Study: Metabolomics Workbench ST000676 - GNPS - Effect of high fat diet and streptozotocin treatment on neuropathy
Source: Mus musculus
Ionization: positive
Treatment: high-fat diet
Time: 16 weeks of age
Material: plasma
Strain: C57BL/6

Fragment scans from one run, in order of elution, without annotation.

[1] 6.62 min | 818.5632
strong (>30%): 184.074 760.586
medium (5-30%): 815.995
weak (<5%): 635.502 759.494

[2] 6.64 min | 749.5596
strong (>30%): 364.260 365.264 385.274 386.277 608.511
medium (5-30%): 509.285 731.515
weak (<5%): 266.284 279.267 508.280 607.506

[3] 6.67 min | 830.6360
strong (>30%): 184.073 772.588
medium (5-30%): 219.173 647.467 647.502 757.491 760.582 771.482 771.516 782.555 812.668 813.549 813.580
weak (<5%): 220.176 614.533 614.546 813.610

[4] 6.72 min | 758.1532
strong (>30%): 184.074
medium (5-30%): 185.077

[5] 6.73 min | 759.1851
strong (>30%): 184.074
medium (5-30%): 185.077
weak (<5%): 186.077

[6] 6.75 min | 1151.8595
strong (>30%): 760.583 761.584 782.547 782.584
medium (5-30%): 184.073 600.481 723.533 760.627 761.548 761.627 783.546 783.569 783.614 784.550 834.563 834.613 835.602 1151.844
weak (<5%): 762.580

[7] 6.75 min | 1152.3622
strong (>30%): 760.584 761.551 761.618 782.562 783.552
medium (5-30%): 184.077 724.517 760.549 760.609 761.594 762.595 762.621 782.524 782.619 783.598 784.551 784.613 834.578 834.598 1152.370

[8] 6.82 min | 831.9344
strong (>30%): 649.513 773.510 810.595 811.595
medium (5-30%): 184.072 627.523 786.597 812.607
weak (<5%): 146.983

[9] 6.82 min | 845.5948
strong (>30%): 787.602
medium (5-30%): 184.072 786.600

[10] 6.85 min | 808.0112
strong (>30%): 184.073 786.599 787.602 788.607
medium (5-30%): 749.508
weak (<5%): 185.076 625.516

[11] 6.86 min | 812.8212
strong (>30%): 184.073 185.076
medium (5-30%): 125.000 186.077 810.012

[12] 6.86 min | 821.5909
strong (>30%): 810.597
medium (5-30%): 184.073 649.516 773.512 811.601 812.610
weak (<5%): 774.503 814.603

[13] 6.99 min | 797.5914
strong (>30%): 184.073 786.598
medium (5-30%): 185.076 608.566 614.516 625.515 738.510 749.508 787.604
weak (<5%): 628.538 795.079

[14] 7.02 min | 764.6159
strong (>30%): 579.534 764.605
medium (5-30%): 184.073 623.537

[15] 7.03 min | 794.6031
strong (>30%): 653.546 794.597
medium (5-30%): 184.073

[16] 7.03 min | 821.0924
strong (>30%): 812.616
medium (5-30%): 184.073 813.614

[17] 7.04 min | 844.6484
strong (>30%): 786.599
medium (5-30%): 184.073

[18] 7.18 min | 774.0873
strong (>30%): 184.074 762.598 763.594
medium (5-30%): 185.078 594.581 601.517 612.593 725.501 726.498 774.093
weak (<5%): 580.553 602.528

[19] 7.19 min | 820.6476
strong (>30%): 762.599
medium (5-30%): 184.073

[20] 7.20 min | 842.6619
strong (>30%): 786.591 842.653
medium (5-30%): 184.072 680.612
weak (<5%): 662.606 782.613 782.640 783.508 783.532 784.570 784.600

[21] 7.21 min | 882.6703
strong (>30%): 824.612
medium (5-30%): 184.073
weak (<5%): 800.568

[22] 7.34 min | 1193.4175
strong (>30%): 810.598 811.648 833.644
medium (5-30%): 184.074 666.641 774.552 774.586 775.565 784.619 785.652 788.611 789.609 800.532 807.629 808.615 808.640 811.601 811.695 812.647 815.639 834.653 835.667 836.627 837.623
weak (<5%): 259.168 650.572 752.521 786.680 789.635 807.687 809.635 810.543 815.606 834.608 834.685 838.657

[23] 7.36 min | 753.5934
strong (>30%): 361.273 362.276 392.291 393.295 612.542
medium (5-30%): 484.281 485.286 613.552 735.552
weak (<5%): 203.179 269.225 294.313 295.318 307.297 308.301 370.355 611.541

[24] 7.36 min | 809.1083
strong (>30%): 184.073 625.576 749.562 750.558 809.107
medium (5-30%): 185.078 579.532 580.543 581.534 605.542 624.573 625.503 626.514 626.551 626.583 721.555 721.583 748.551 748.580 750.504 751.519 777.532 781.558 781.617 783.629 784.587 785.683 786.616
weak (<5%): 146.981 627.513 722.552

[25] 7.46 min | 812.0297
strong (>30%): 184.073
weak (<5%): 185.076 752.523

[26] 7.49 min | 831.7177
strong (>30%): 184.073 773.650
medium (5-30%): 465.345

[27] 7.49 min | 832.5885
strong (>30%): 184.073 774.652 832.583
medium (5-30%): 649.511 773.512
weak (<5%): 185.075 465.342 466.345 773.648 773.694 814.686

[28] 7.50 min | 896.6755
strong (>30%): 838.629 896.672
medium (5-30%): 184.073
weak (<5%): 836.612

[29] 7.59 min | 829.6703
strong (>30%): 184.073
medium (5-30%): 185.077 646.476 769.469 770.480 811.670 821.648 822.662

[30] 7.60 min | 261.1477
strong (>30%): 98.974 99.984 226.145
medium (5-30%): 140.003 141.010 158.993 160.041 201.022 226.176
